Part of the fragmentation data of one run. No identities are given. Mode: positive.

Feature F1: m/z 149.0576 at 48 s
dominant (over 50%) at m/z 149.0603.
major (15 to 50%) at m/z 105.0315.
minor (4 to 15%) at m/z 111.0821.
trace (up to 4%) at m/z 139.0056.

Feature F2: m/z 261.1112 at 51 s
dominant (over 50%) at m/z 99.0811, 142.1287, 143.1105, 169.0650, 192.8917, 259.0680.
major (15 to 50%) at m/z 165.0779, 241.1177.

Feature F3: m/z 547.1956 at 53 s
dominant (over 50%) at m/z 337.1037.
major (15 to 50%) at m/z 233.0769, 338.1051.
trace (up to 4%) at m/z 337.0051.

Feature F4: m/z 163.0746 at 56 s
dominant (over 50%) at m/z 163.0718.
major (15 to 50%) at m/z 105.0326.
minor (4 to 15%) at m/z 97.9842, 145.0775.
trace (up to 4%) at m/z 105.8751.

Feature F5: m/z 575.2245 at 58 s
dominant (over 50%) at m/z 337.1076, 365.1302.
major (15 to 50%) at m/z 233.0745, 261.1115, 338.1061, 366.1353.
minor (4 to 15%) at m/z 241.0797, 262.0825, 320.1889, 339.1127.

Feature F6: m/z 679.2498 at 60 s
dominant (over 50%) at m/z 337.1016, 365.1347.
major (15 to 50%) at m/z 366.1412.
minor (4 to 15%) at m/z 338.1125, 367.1372.
trace (up to 4%) at m/z 337.0271, 365.0508.

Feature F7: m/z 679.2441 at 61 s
dominant (over 50%) at m/z 365.1322.
major (15 to 50%) at m/z 337.1008, 366.1358.
minor (4 to 15%) at m/z 338.1047, 365.0475, 366.0915.
trace (up to 4%) at m/z 367.1399.

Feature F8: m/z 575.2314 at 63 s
dominant (over 50%) at m/z 261.1096, 337.1023, 365.1355.
major (15 to 50%) at m/z 338.1111, 366.1431.
minor (4 to 15%) at m/z 233.0786, 297.1334, 315.1642, 365.0528, 399.0787.

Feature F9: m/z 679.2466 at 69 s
dominant (over 50%) at m/z 337.1039, 365.1328.
major (15 to 50%) at m/z 366.1367.
minor (4 to 15%) at m/z 338.1074.
trace (up to 4%) at m/z 367.1531.

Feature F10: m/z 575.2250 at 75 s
dominant (over 50%) at m/z 337.0973, 365.1302.
major (15 to 50%) at m/z 261.0895, 261.1113, 338.1079, 366.1463.
minor (4 to 15%) at m/z 233.0779, 234.0798, 262.1174, 339.2249.

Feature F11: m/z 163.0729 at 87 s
dominant (over 50%) at m/z 105.0298.
major (15 to 50%) at m/z 106.0403.

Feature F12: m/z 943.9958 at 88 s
dominant (over 50%) at m/z 944.0009.
minor (4 to 15%) at m/z 337.0980, 396.4761, 403.8109, 454.9460, 601.9125, 665.3869, 677.8927, 942.2905.
trace (up to 4%) at m/z 621.8670.

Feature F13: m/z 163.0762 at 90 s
dominant (over 50%) at m/z 163.0755.
major (15 to 50%) at m/z 105.0327.

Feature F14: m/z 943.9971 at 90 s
dominant (over 50%) at m/z 944.0009.
minor (4 to 15%) at m/z 261.1154, 480.9101, 677.9222, 805.1221.
trace (up to 4%) at m/z 338.0938, 480.5209, 667.2053, 806.3212, 902.0197.

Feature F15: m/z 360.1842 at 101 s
dominant (over 50%) at m/z 163.0752.
major (15 to 50%) at m/z 163.0535, 164.0816.
minor (4 to 15%) at m/z 105.0320, 165.0759, 221.1144, 335.2120.
trace (up to 4%) at m/z 173.0977, 357.1850.

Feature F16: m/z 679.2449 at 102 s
dominant (over 50%) at m/z 337.1004, 365.1339.
major (15 to 50%) at m/z 366.1344.
minor (4 to 15%) at m/z 337.0089, 338.1072.
trace (up to 4%) at m/z 365.0491, 366.0544, 367.1327.

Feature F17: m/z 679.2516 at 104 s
dominant (over 50%) at m/z 337.1031, 365.1341.
major (15 to 50%) at m/z 338.1116, 366.1363.
trace (up to 4%) at m/z 339.1075.

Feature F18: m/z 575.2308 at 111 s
dominant (over 50%) at m/z 337.1055, 365.1342.
major (15 to 50%) at m/z 261.1113, 339.1108, 366.1376.
minor (4 to 15%) at m/z 231.0574, 336.9974, 338.1078, 365.0747, 366.0404.

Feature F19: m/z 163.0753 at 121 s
dominant (over 50%) at m/z 105.0362, 163.0722.
minor (4 to 15%) at m/z 106.0270.

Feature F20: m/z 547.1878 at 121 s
dominant (over 50%) at m/z 337.1037.
major (15 to 50%) at m/z 233.0755, 338.1063.
minor (4 to 15%) at m/z 339.1077.

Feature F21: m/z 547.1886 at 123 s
dominant (over 50%) at m/z 337.1046.
major (15 to 50%) at m/z 233.0787, 337.0579, 338.1075.
trace (up to 4%) at m/z 233.0507, 234.0853, 337.0138.

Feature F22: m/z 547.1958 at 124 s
dominant (over 50%) at m/z 337.1017.
major (15 to 50%) at m/z 233.0726, 338.1107.
minor (4 to 15%) at m/z 338.0625.
trace (up to 4%) at m/z 233.0159, 234.0822, 339.0868, 339.1188.

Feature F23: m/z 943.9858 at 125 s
dominant (over 50%) at m/z 175.9883, 377.8679, 404.4808, 446.9924, 603.8169, 649.1678, 678.9891, 818.1678, 901.7836, 901.9932.

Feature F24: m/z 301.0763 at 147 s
dominant (over 50%) at m/z 301.0735.
minor (4 to 15%) at m/z 123.1192, 185.1486, 233.0746, 240.1882, 245.0922, 257.1399, 267.0731, 283.2157, 283.2443.

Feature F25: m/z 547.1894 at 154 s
dominant (over 50%) at m/z 337.1026.
major (15 to 50%) at m/z 233.0784, 338.1110.
minor (4 to 15%) at m/z 234.0765.
trace (up to 4%) at m/z 232.9824.

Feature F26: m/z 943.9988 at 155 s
dominant (over 50%) at m/z 943.9873.
minor (4 to 15%) at m/z 95.0050, 455.9209, 484.2286, 855.9103.
trace (up to 4%) at m/z 543.9553, 642.0030, 646.8826, 659.0048, 902.0344.

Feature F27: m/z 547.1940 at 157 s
dominant (over 50%) at m/z 337.1053.
major (15 to 50%) at m/z 233.0782, 337.0591.
minor (4 to 15%) at m/z 338.1044.
trace (up to 4%) at m/z 233.0361.

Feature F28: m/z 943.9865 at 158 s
dominant (over 50%) at m/z 217.0791, 317.9335, 323.2051, 480.5015, 530.0040, 663.3315, 667.0860, 812.0552, 849.1987, 939.8380.

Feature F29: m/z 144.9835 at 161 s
dominant (over 50%) at m/z 144.9807.
major (15 to 50%) at m/z 103.9434, 121.9455, 121.9690, 122.0192, 123.9697, 124.0116, 131.9544.
minor (4 to 15%) at m/z 105.0191, 105.9561.

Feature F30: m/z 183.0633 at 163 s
dominant (over 50%) at m/z 183.0609.
major (15 to 50%) at m/z 99.0464, 108.0607, 149.0665, 159.9554, 165.0935.
minor (4 to 15%) at m/z 177.9821.

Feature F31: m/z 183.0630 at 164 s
dominant (over 50%) at m/z 183.0594.
major (15 to 50%) at m/z 119.0865, 159.9805.
minor (4 to 15%) at m/z 106.0300, 141.9596, 147.9606, 159.9569, 161.9425, 166.0445, 176.9844.

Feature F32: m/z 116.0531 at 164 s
dominant (over 50%) at m/z 75.0277, 116.0544.
major (15 to 50%) at m/z 93.0335.

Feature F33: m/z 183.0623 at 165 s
dominant (over 50%) at m/z 83.0535, 109.0406, 141.9632, 159.9657, 170.9661.
major (15 to 50%) at m/z 124.9556, 141.9437.

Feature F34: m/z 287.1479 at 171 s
dominant (over 50%) at m/z 287.1450.
major (15 to 50%) at m/z 285.1299.
minor (4 to 15%) at m/z 217.0627, 235.0421.
trace (up to 4%) at m/z 251.1264.

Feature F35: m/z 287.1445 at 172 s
dominant (over 50%) at m/z 287.1411.
major (15 to 50%) at m/z 271.1563.
minor (4 to 15%) at m/z 101.0610, 113.8994, 178.9741, 215.1230, 284.0500.

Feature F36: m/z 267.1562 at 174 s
dominant (over 50%) at m/z 267.1557.
major (15 to 50%) at m/z 117.0821, 265.1387.
minor (4 to 15%) at m/z 124.1229, 193.0879, 209.1216, 213.0675, 245.0660, 248.1381, 249.1272.

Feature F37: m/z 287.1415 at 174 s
dominant (over 50%) at m/z 287.1456.
major (15 to 50%) at m/z 285.1179.
minor (4 to 15%) at m/z 107.0641, 173.0168, 215.0108, 215.1162, 247.0912, 266.0845, 283.0919.
trace (up to 4%) at m/z 254.1760.

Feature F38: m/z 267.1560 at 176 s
dominant (over 50%) at m/z 267.1563.
minor (4 to 15%) at m/z 178.9951, 179.0383, 183.0329, 259.9385.
trace (up to 4%) at m/z 215.0151.

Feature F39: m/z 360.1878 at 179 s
dominant (over 50%) at m/z 163.0726.
major (15 to 50%) at m/z 164.0769.
minor (4 to 15%) at m/z 163.0000, 246.0094, 271.1506, 337.1815, 339.2151, 341.9997, 344.1673, 358.2593.

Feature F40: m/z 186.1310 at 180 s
dominant (over 50%) at m/z 105.0302, 127.0964, 163.1091, 172.0923.
major (15 to 50%) at m/z 125.0555, 128.9541, 141.0906, 163.0756, 181.9511, 186.1321.

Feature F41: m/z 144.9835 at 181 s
dominant (over 50%) at m/z 121.9667, 144.9810.
major (15 to 50%) at m/z 103.9581, 120.9807, 122.0230, 131.9467, 140.9940.
minor (4 to 15%) at m/z 121.9384.

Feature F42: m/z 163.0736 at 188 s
dominant (over 50%) at m/z 105.0134, 105.0384.
major (15 to 50%) at m/z 139.9728.
minor (4 to 15%) at m/z 153.0170.

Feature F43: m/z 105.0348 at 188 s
dominant (over 50%) at m/z 105.0326.
major (15 to 50%) at m/z 77.0417.

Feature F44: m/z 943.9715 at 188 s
dominant (over 50%) at m/z 943.9827.
minor (4 to 15%) at m/z 280.8950, 322.2205, 339.2247, 348.8369, 456.7270, 699.2572.
trace (up to 4%) at m/z 249.0477, 783.5254, 789.9817.

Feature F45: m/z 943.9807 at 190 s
dominant (over 50%) at m/z 337.1011, 398.8715, 507.9917, 565.7932, 566.9701, 584.7275, 635.1280, 666.9961, 697.0886, 852.0895.

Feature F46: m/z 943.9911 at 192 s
dominant (over 50%) at m/z 943.9913.
minor (4 to 15%) at m/z 197.0159, 217.0838, 233.0526, 294.8838, 442.4644, 545.8751, 545.9463, 789.9007.
trace (up to 4%) at m/z 786.8232.

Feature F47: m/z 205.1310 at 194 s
dominant (over 50%) at m/z 105.0378, 178.1139, 187.1551.
major (15 to 50%) at m/z 179.0055, 187.0830, 197.0119.

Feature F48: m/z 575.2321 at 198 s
dominant (over 50%) at m/z 337.1040, 365.1299.
major (15 to 50%) at m/z 261.1082, 366.1314.
minor (4 to 15%) at m/z 231.0317, 233.0803, 289.1620, 338.1088, 365.0681, 367.1247.

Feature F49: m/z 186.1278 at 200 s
dominant (over 50%) at m/z 163.1163.
major (15 to 50%) at m/z 163.0862, 168.1097, 181.0712, 181.1144, 181.1521, 186.1299.

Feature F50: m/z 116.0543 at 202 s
dominant (over 50%) at m/z 116.0555.
major (15 to 50%) at m/z 93.0388.
minor (4 to 15%) at m/z 87.4653, 113.5224.

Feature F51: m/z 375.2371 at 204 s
dominant (over 50%) at m/z 375.2349.
minor (4 to 15%) at m/z 148.9897, 149.0615, 217.1249, 289.0495, 331.1978, 362.0249.
trace (up to 4%) at m/z 81.9456, 295.1963, 317.9508.

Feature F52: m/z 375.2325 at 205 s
dominant (over 50%) at m/z 375.2298.
minor (4 to 15%) at m/z 105.0308, 149.0575, 163.0766, 191.0639, 225.0302, 313.3246, 331.2281, 341.6899, 373.1522.

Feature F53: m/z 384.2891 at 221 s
dominant (over 50%) at m/z 367.2720.
major (15 to 50%) at m/z 98.1071, 117.0766, 175.1346, 249.1446, 309.2393, 313.2072, 367.1768, 368.2681, 369.2610.

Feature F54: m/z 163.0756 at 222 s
dominant (over 50%) at m/z 105.0338.
major (15 to 50%) at m/z 104.9953.

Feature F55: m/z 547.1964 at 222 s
dominant (over 50%) at m/z 337.1041.
major (15 to 50%) at m/z 338.1065.
minor (4 to 15%) at m/z 233.0774, 234.0727.
trace (up to 4%) at m/z 337.0184.

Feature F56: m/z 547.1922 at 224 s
dominant (over 50%) at m/z 337.1018.
major (15 to 50%) at m/z 338.1133.
minor (4 to 15%) at m/z 233.0778, 234.0836.

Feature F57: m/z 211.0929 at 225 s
dominant (over 50%) at m/z 149.0602.
major (15 to 50%) at m/z 105.0329, 211.0969.
minor (4 to 15%) at m/z 106.0392, 109.9869, 149.0195, 150.0625, 151.0761, 206.0159.

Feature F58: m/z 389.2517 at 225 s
dominant (over 50%) at m/z 387.2361.
minor (4 to 15%) at m/z 314.1953, 371.3217, 386.9500, 387.1647.

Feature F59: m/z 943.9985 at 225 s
dominant (over 50%) at m/z 944.0028.
minor (4 to 15%) at m/z 181.0640, 320.9085, 337.0815, 337.1076, 377.8392, 424.4208, 498.9162, 663.3885.
trace (up to 4%) at m/z 483.0768.

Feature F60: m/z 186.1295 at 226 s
dominant (over 50%) at m/z 163.1142, 181.1208, 186.1298.
major (15 to 50%) at m/z 95.0171, 145.1079, 146.9607, 169.0839.
minor (4 to 15%) at m/z 84.9606, 127.0769, 181.9442.

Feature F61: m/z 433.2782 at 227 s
dominant (over 50%) at m/z 433.2731.
minor (4 to 15%) at m/z 241.0746, 243.0782, 261.1109, 275.1301, 296.8864, 317.1822, 364.9597, 365.1212, 367.1481.

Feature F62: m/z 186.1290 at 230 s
dominant (over 50%) at m/z 163.1144, 186.1272.
major (15 to 50%) at m/z 145.1083, 164.1164, 181.1277.
minor (4 to 15%) at m/z 93.0342, 163.0774, 164.0394, 165.0709, 181.0937.

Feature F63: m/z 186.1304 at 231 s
dominant (over 50%) at m/z 163.1166, 186.1278.
major (15 to 50%) at m/z 181.1266.
minor (4 to 15%) at m/z 85.0527, 117.0738, 145.0935, 164.1133, 167.0710, 180.0234, 182.0918.

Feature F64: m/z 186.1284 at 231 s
dominant (over 50%) at m/z 163.1102, 181.1269, 186.1294.
major (15 to 50%) at m/z 167.1437.
minor (4 to 15%) at m/z 127.0931, 145.1022, 163.0484, 163.0856, 168.1027, 182.1211.

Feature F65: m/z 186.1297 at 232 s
dominant (over 50%) at m/z 163.1149, 186.1298.
major (15 to 50%) at m/z 181.1259, 181.9508.
minor (4 to 15%) at m/z 123.0819, 127.0896, 140.1175, 145.0501, 145.1028, 164.1075.

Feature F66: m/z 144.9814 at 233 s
dominant (over 50%) at m/z 121.9671.
major (15 to 50%) at m/z 84.9611, 100.0782, 105.0359, 124.0188, 134.0084.
minor (4 to 15%) at m/z 121.9944, 131.9540.

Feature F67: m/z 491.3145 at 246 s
dominant (over 50%) at m/z 491.3161.
minor (4 to 15%) at m/z 105.0322, 177.0506, 233.0802, 337.1073, 338.0455, 365.0463, 471.3211.
trace (up to 4%) at m/z 317.1400, 443.0170.

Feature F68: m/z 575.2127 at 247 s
dominant (over 50%) at m/z 337.1010, 365.1316.
major (15 to 50%) at m/z 261.1028, 338.1101.
minor (4 to 15%) at m/z 233.0726, 262.0961, 337.0582, 366.1146, 366.1423, 475.3536.

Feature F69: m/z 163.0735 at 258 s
dominant (over 50%) at m/z 163.0714.
minor (4 to 15%) at m/z 98.1010, 105.0329, 157.9696.

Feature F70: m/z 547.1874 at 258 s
dominant (over 50%) at m/z 337.1031.
minor (4 to 15%) at m/z 233.0854, 234.0774, 338.1132.

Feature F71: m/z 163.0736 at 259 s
dominant (over 50%) at m/z 163.0727.
minor (4 to 15%) at m/z 105.0037, 105.0320, 106.0385, 139.9826.
trace (up to 4%) at m/z 105.1375.

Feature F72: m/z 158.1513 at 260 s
dominant (over 50%) at m/z 158.1500.
major (15 to 50%) at m/z 92.9424.
minor (4 to 15%) at m/z 139.1098.

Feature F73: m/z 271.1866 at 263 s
dominant (over 50%) at m/z 271.1891.
minor (4 to 15%) at m/z 229.0398, 237.1426.

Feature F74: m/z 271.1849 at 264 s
dominant (over 50%) at m/z 271.1866.
minor (4 to 15%) at m/z 117.0923, 255.1135.
trace (up to 4%) at m/z 201.1447, 205.0326, 225.1734, 229.2134, 249.0444, 249.1028, 269.2912.

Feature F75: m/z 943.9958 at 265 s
dominant (over 50%) at m/z 943.9914.
minor (4 to 15%) at m/z 297.9665, 388.8833, 435.0655, 447.9423, 597.0807, 640.9464, 678.9737, 753.8230, 819.3497.

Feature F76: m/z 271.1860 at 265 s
dominant (over 50%) at m/z 271.1898.
major (15 to 50%) at m/z 142.0982.
minor (4 to 15%) at m/z 90.9712, 229.2141, 230.2209, 244.0786, 255.1632, 265.0715.

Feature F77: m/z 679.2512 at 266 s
dominant (over 50%) at m/z 337.1037, 365.1353.
major (15 to 50%) at m/z 366.1389.
minor (4 to 15%) at m/z 338.1061.

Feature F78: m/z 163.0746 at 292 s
dominant (over 50%) at m/z 105.0324, 163.0758.

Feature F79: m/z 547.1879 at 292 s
dominant (over 50%) at m/z 337.1016.
major (15 to 50%) at m/z 233.0758, 338.1088.
minor (4 to 15%) at m/z 233.0396, 337.0167, 339.1028.
trace (up to 4%) at m/z 338.0669, 545.2962.

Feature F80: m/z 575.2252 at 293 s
dominant (over 50%) at m/z 337.0991, 365.1300.
major (15 to 50%) at m/z 261.1057, 366.1364.
minor (4 to 15%) at m/z 135.8378, 233.0834, 259.0948, 293.0108, 338.0908, 367.1422.

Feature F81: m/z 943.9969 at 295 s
dominant (over 50%) at m/z 943.9866.
minor (4 to 15%) at m/z 326.9930, 629.9276.
trace (up to 4%) at m/z 337.1060, 430.9690, 456.0732, 600.0785, 802.0128, 925.0275, 941.0408.

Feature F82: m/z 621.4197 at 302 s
dominant (over 50%) at m/z 621.4139.
minor (4 to 15%) at m/z 337.0928, 365.1312.
trace (up to 4%) at m/z 177.1435, 235.0068, 270.9867, 274.9668, 281.1747, 307.1523, 619.5291.

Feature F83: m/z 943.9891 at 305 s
dominant (over 50%) at m/z 267.0589, 274.9635, 302.1945, 339.1271, 510.8329, 611.1370, 635.2777, 905.7790.
major (15 to 50%) at m/z 642.3353, 645.0881.

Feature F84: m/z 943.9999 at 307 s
dominant (over 50%) at m/z 943.9876.
minor (4 to 15%) at m/z 262.1104, 341.1311, 366.0607, 394.9373, 425.0843, 541.3372, 663.9035, 684.4009.
trace (up to 4%) at m/z 608.0092.

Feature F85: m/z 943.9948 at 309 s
dominant (over 50%) at m/z 943.9927.
major (15 to 50%) at m/z 506.9091.
minor (4 to 15%) at m/z 271.0163, 304.1423, 365.1078, 365.1426, 426.3207, 663.3362, 693.0179, 899.2747.

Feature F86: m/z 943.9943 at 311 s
dominant (over 50%) at m/z 943.9926.
minor (4 to 15%) at m/z 286.0670, 337.1059, 437.1747, 446.2404, 514.1168, 581.0688, 599.0345, 637.0849, 916.6907.

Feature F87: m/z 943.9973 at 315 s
dominant (over 50%) at m/z 943.9931.
minor (4 to 15%) at m/z 245.1433, 337.0966, 374.0754, 747.2003.
trace (up to 4%) at m/z 549.0016, 603.1917, 783.3448, 900.0069, 940.9976.

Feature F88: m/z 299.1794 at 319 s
dominant (over 50%) at m/z 299.1810.
major (15 to 50%) at m/z 275.2555.
minor (4 to 15%) at m/z 219.0142, 263.2358, 281.2005.

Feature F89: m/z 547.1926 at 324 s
dominant (over 50%) at m/z 337.1037.
major (15 to 50%) at m/z 233.0780, 338.1031.
minor (4 to 15%) at m/z 337.0411.
trace (up to 4%) at m/z 234.0571.

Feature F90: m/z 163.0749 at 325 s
dominant (over 50%) at m/z 163.0729.
major (15 to 50%) at m/z 105.0330.

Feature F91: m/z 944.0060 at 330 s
dominant (over 50%) at m/z 943.9930.
minor (4 to 15%) at m/z 168.9806, 254.9221, 316.1971, 345.9959, 585.9388, 686.0693, 860.8469, 921.2173, 925.0635.

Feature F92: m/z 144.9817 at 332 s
dominant (over 50%) at m/z 121.9680, 144.9805.
minor (4 to 15%) at m/z 122.4041, 132.2527, 132.4076.

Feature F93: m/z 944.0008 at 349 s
dominant (over 50%) at m/z 943.9959.
major (15 to 50%) at m/z 162.0966, 443.2615, 626.0871.
minor (4 to 15%) at m/z 337.1058, 365.1234, 599.9579, 628.2191, 631.7712, 687.4393.

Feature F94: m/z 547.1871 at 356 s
dominant (over 50%) at m/z 337.0957.
major (15 to 50%) at m/z 233.0792, 338.1107.
minor (4 to 15%) at m/z 210.9499, 232.9818, 233.0553, 336.3503, 337.0112, 339.1027, 499.2062.

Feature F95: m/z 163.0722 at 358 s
dominant (over 50%) at m/z 163.0740.
major (15 to 50%) at m/z 105.0249.

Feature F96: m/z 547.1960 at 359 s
dominant (over 50%) at m/z 337.1019.
major (15 to 50%) at m/z 233.0798, 338.0995.
minor (4 to 15%) at m/z 337.0166, 339.1197.
trace (up to 4%) at m/z 339.0951.

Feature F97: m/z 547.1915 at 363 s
dominant (over 50%) at m/z 337.1012.
major (15 to 50%) at m/z 233.0566.
minor (4 to 15%) at m/z 232.9852, 234.0971, 337.0296, 338.1091, 339.0634, 339.0966.
trace (up to 4%) at m/z 232.0609, 338.0721.

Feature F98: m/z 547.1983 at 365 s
dominant (over 50%) at m/z 337.1026.
major (15 to 50%) at m/z 233.0766, 338.1141.
minor (4 to 15%) at m/z 233.0371, 337.0292, 365.1426.
trace (up to 4%) at m/z 545.2124.

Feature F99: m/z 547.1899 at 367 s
dominant (over 50%) at m/z 337.1045.
major (15 to 50%) at m/z 338.0979.
minor (4 to 15%) at m/z 117.9855, 233.0685, 247.1595, 337.1489, 339.0554, 339.0807, 355.2122, 531.3160.

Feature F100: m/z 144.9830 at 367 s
dominant (over 50%) at m/z 144.9811.
major (15 to 50%) at m/z 121.9648.
minor (4 to 15%) at m/z 123.9481, 123.9625.

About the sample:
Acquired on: maXis
Run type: blank
Method: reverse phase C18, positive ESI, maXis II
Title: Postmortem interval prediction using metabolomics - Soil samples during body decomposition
